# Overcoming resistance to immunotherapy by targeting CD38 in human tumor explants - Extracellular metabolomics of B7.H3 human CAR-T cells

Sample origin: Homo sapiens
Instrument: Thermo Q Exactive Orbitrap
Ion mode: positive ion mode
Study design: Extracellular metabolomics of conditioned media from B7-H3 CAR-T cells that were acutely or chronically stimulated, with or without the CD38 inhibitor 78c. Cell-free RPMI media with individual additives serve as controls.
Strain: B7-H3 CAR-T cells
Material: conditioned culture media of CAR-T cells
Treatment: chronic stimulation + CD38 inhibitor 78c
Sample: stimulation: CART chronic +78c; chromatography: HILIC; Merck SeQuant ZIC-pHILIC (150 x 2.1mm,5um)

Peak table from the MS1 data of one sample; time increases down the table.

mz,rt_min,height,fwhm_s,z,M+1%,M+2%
181.061,8.54,4.8e5,8,-,-,-
275.135,8.54,4.6e5,15,-,-,-
321.093,8.54,4.2e5,35,-,-,-
115.075,8.54,3.9e5,17,-,-,-
303.049,8.54,3.8e5,6,-,-,-
248.137,8.54,3.7e5,9,-,-,-
209.003,8.54,3.7e5,7,-,-,-
358.124,8.54,3.6e5,47,-,-,-
146.045,8.54,3.6e5,18,-,-,-
262.092,8.54,3.4e5,16,-,-,-
239.139,8.55,3.2e6,18,1,14,-
241.129,8.55,3.1e6,11,1,11,-
250.092,8.55,3.1e6,15,1,11,-
178.071,8.55,3.0e6,14,1,8,-
189.087,8.55,2.4e6,11,-,-,-
275.087,8.55,2.2e6,9,1,14,-
262.128,8.55,2.0e6,9,-,-,-
381.086,8.55,2.0e6,8,1,16,-
143.045,8.55,1.8e6,8,-,-,-
405.190,8.55,1.8e6,17,1,19,-
172.061,8.55,1.6e6,13,-,-,-
325.052,8.55,1.4e6,8,-,-,-
417.148,8.55,1.2e6,10,-,-,-
175.119,8.55,1.1e6,23,-,-,-
174.077,8.55,1.0e6,22,-,-,-
326.089,8.55,8.3e5,7,-,-,-
261.054,8.55,7.7e5,8,-,-,-
166.071,8.55,7.7e5,16,-,-,-
248.076,8.55,7.5e5,16,-,-,-
303.118,8.55,7.5e5,11,-,-,-
233.063,8.55,7.2e5,11,-,-,-
202.071,8.55,7.0e5,10,-,-,-
260.124,8.55,6.2e5,16,-,-,-
216.087,8.55,6.1e5,11,-,-,-
150.066,8.55,5.6e5,9,-,-,-
190.071,8.55,5.0e5,14,-,-,-
332.075,8.55,4.9e5,7,-,-,-
261.155,8.55,4.6e5,14,-,-,-
293.098,8.55,4.4e5,20,-,-,-
284.076,8.55,4.4e5,13,-,-,-
164.092,8.55,4.0e5,21,-,-,-
140.071,8.55,3.9e5,37,-,-,-
218.102,8.55,3.8e5,9,-,-,-
112.039,8.55,3.7e5,13,-,-,-
129.055,8.55,3.6e5,20,-,-,-
190.144,8.55,3.6e5,8,-,-,-
249.054,8.55,3.4e5,9,-,-,-
338.342,8.55,3.4e5,10,-,-,-
198.076,8.55,3.4e5,13,-,-,-
246.097,8.57,3.2e6,10,1,10,-
347.075,8.57,2.4e6,6,-,-,-
393.117,8.57,1.4e6,6,-,-,-
191.066,8.57,1.1e6,24,-,-,-
186.076,8.57,1.0e6,17,-,-,-
363.050,8.57,8.0e5,5,-,-,-
228.098,8.57,6.8e5,28,-,-,-
220.082,8.57,6.7e5,13,-,-,-
208.082,8.57,6.1e5,8,-,-,-
142.050,8.57,5.8e5,16,-,-,-
377.086,8.57,5.8e5,8,-,-,-
258.045,8.57,5.7e5,10,-,-,-
218.066,8.57,5.2e5,18,-,-,-
392.121,8.57,4.5e5,5,-,-,-
213.094,8.57,4.0e5,9,-,-,-
371.135,8.57,3.7e5,5,-,-,-
138.055,8.57,3.6e5,22,-,-,-
128.034,8.57,3.4e5,15,-,-,-
307.026,8.59,3.2e6,7,-,-,-
341.124,8.59,2.0e6,6,-,-,-
109.076,8.59,1.7e6,14,-,-,-
201.087,8.59,1.3e6,30,-,-,-
388.162,8.59,1.3e6,7,-,-,-
286.140,8.59,1.3e6,13,-,-,-
307.066,8.59,1.2e6,14,-,-,-
183.087,8.59,1.2e6,8,-,-,-
215.066,8.59,1.0e6,8,-,-,-
372.131,8.59,9.8e5,7,-,-,-
166.090,8.59,9.2e5,24,-,-,-
306.030,8.59,9.0e5,7,-,-,-
446.094,8.59,6.9e5,6,-,-,-
382.151,8.59,6.5e5,7,-,-,-
305.098,8.59,6.2e5,11,-,-,-
375.071,8.59,5.7e5,6,-,-,-
302.098,8.59,5.2e5,10,-,-,-
346.079,8.59,5.0e5,5,-,-,-
306.057,8.59,4.9e5,8,-,-,-
304.101,8.59,4.2e5,9,-,-,-
289.055,8.59,4.2e5,23,-,-,-
212.086,8.59,4.1e5,8,-,-,-
164.055,8.59,4.1e5,16,-,-,-
195.077,8.59,3.6e5,11,-,-,-
278.087,8.59,3.3e5,21,-,-,-
165.076,8.59,3.3e5,6,-,-,-
370.115,8.61,2.0e6,7,-,-,-
495.078,8.61,9.5e5,6,-,-,-
323.000,8.61,6.4e5,7,-,-,-
494.079,8.61,6.3e5,7,-,-,-
392.105,8.61,6.1e5,8,-,-,-
470.168,8.61,6.0e5,7,-,-,-
303.070,8.61,5.5e5,10,-,-,-
511.050,8.61,3.2e5,5,-,-,-
490.121,8.63,1.9e6,7,-,-,-
489.124,8.63,1.1e6,7,-,-,-
246.061,8.63,8.5e5,8,-,-,-
380.048,8.63,6.0e5,8,-,-,-
369.119,8.63,5.1e5,8,-,-,-
341.059,8.63,4.4e5,9,-,-,-
301.074,8.65,3.1e6,11,-,-,-
156.029,8.65,1.6e6,20,-,-,-
173.056,8.65,1.1e6,17,-,-,-
263.087,8.65,9.0e5,15,-,-,-
368.136,8.65,8.0e5,15,-,-,-
147.040,8.65,4.6e5,7,-,-,-
235.030,8.65,3.9e5,16,-,-,-
227.055,8.65,3.6e5,10,-,-,-
299.135,8.67,9.0e5,14,-,-,-
333.099,8.67,7.2e5,11,-,-,-
315.088,8.67,6.8e5,11,-,-,-
574.196,8.67,4.5e5,9,-,-,-
273.108,8.67,4.3e5,18,-,-,-
238.092,8.67,4.0e5,17,-,-,-
351.158,8.69,1.8e6,13,1,18,-
191.103,8.69,1.0e6,15,-,-,-
248.113,8.69,6.2e5,10,-,-,-
143.034,8.69,3.7e5,14,-,-,-
192.102,8.75,6.6e5,15,-,-,-
192.050,8.75,4.3e5,17,-,-,-
109.029,8.75,4.2e5,14,-,-,-
219.134,8.77,2.3e6,10,-,-,-
144.102,8.77,2.3e6,15,-,-,-
393.050,8.77,1.7e6,18,-,-,-
721.055,8.77,1.3e6,19,-,-,-
200.165,8.77,1.1e6,9,-,-,-
603.066,8.77,7.1e5,16,-,-,-
550.064,8.77,6.0e5,10,-,-,-
336.053,8.78,3.0e6,19,-,-,-
318.129,8.78,2.9e6,10,-,-,-
166.086,8.78,2.4e6,34,-,-,-
391.053,8.78,2.0e6,18,-,-,-
283.050,8.78,1.5e6,18,-,-,-
395.047,8.78,1.2e6,16,-,-,-
554.057,8.78,8.9e5,16,-,-,-
163.060,8.78,8.6e5,11,-,-,-
662.060,8.78,8.5e5,18,-,-,-
237.108,8.78,8.5e5,8,-,-,-
242.284,8.78,8.2e5,16,-,-,-
609.058,8.78,8.0e5,11,-,-,-
79.229,8.78,7.0e5,15,-,-,-
385.136,8.78,5.9e5,9,-,-,-
344.041,8.78,5.6e5,11,-,-,-
168.066,8.78,5.5e5,17,-,-,-
79.451,8.78,5.3e5,13,-,-,-
556.054,8.78,5.3e5,9,-,-,-
328.114,8.78,4.4e5,10,-,-,-
339.048,8.78,4.2e5,8,-,-,-
664.057,8.78,3.8e5,5,-,-,-
232.043,8.78,3.3e5,16,-,-,-
448.051,8.80,3.2e6,19,-,-,-
156.069,8.80,3.1e6,7,-,-,-
104.101,8.80,2.5e6,10,-,-,-
104.102,8.80,2.5e6,11,-,-,-
707.075,8.80,2.3e6,16,-,-,-
503.051,8.80,2.1e6,18,-,-,-
177.044,8.80,1.9e6,18,-,-,-
658.066,8.80,1.6e6,11,-,-,-
256.093,8.80,1.1e6,9,-,-,-
304.046,8.80,9.2e5,8,-,-,-
216.098,8.80,8.6e5,9,-,-,-
79.007,8.80,6.1e5,14,-,-,-
172.072,8.80,5.1e5,6,-,-,-
79.673,8.80,3.6e5,9,-,-,-
282.064,8.82,2.6e6,10,-,-,-
179.041,8.82,2.2e6,17,-,-,-
342.044,8.82,2.1e6,18,-,-,-
332.095,8.82,2.0e6,13,-,-,-
495.062,8.82,1.9e6,14,-,-,-
442.060,8.82,1.9e6,18,-,-,-
178.086,8.82,1.8e6,25,-,-,-
292.103,8.82,1.7e6,11,-,-,-
488.179,8.82,1.2e6,5,-,-,-
137.046,8.82,1.1e6,30,-,-,-
389.056,8.82,8.2e5,17,-,-,-
310.113,8.84,2.9e6,13,-,-,-
285.047,8.84,2.3e6,18,-,-,-
287.044,8.84,1.9e6,17,-,-,-
450.048,8.84,1.5e6,17,-,-,-
605.063,8.84,1.3e6,13,-,-,-
552.060,8.84,1.2e6,15,-,-,-
194.081,8.84,7.8e5,15,-,-,-
79.228,8.84,6.2e5,13,-,-,-
258.219,8.84,6.2e5,11,-,-,-
79.006,8.84,5.2e5,13,-,-,-
79.450,8.84,4.9e5,10,-,-,-
82.052,8.86,1.7e6,9,-,-,-
115.058,8.86,1.2e6,14,-,-,-
718.057,8.86,8.7e5,10,-,-,-
139.050,8.86,6.6e5,23,-,-,-
140.034,8.86,4.8e5,8,-,-,-
111.068,8.88,2.6e6,5,-,-,-
112.087,8.88,2.1e6,18,-,-,-
